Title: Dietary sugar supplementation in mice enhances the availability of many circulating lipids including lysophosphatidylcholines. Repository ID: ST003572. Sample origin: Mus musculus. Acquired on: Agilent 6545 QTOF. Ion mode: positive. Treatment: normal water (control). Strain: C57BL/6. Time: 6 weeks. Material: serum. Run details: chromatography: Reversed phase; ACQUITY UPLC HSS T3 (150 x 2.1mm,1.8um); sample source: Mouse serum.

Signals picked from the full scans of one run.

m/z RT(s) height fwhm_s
525.3 84 2.9e3 4
476.3 84 7.4e3 7
520.3 84 5.8e3 6
481.3 84 4.2e3 4
393.2 85 9.9e3 4
432.3 85 9.5e3 3
274.1 85 2.7e3 6
235.2 85 2.3e3 6
415.3 85 2.1e3 6
227.0 85 2.0e3 4
349.2 86 1.6e4 4
388.3 86 1.1e4 5
371.2 86 4.1e3 6
384.8 86 2.6e3 3
305.2 86 2.5e4 4
316.2 86 2.4e4 3
344.2 86 1.0e4 5
327.2 86 9.6e3 5
216.1 86 1.9e3 3
261.1 87 2.3e4 3
217.1 87 1.9e4 3
283.2 87 1.3e4 4
239.1 87 8.7e3 3
300.2 87 3.4e3 4
365.2 87 2.1e3 4
195.1 87 2.8e3 4
155.1 87 2.0e3 3
190.1 87 1.9e3 3
321.1 87 1.9e3 4
599.4 91 2.9e4 3
173.1 91 6.6e3 4
209.2 91 2.1e3 2
513.4 92 2.1e3 4
165.1 92 5.1e3 5
351.2 92 2.1e3 4
526.4 93 8.6e3 4
526.9 93 5.7e3 4
209.2 93 3.8e3 3
156.1 93 3.3e3 6
441.8 93 8.3e3 4
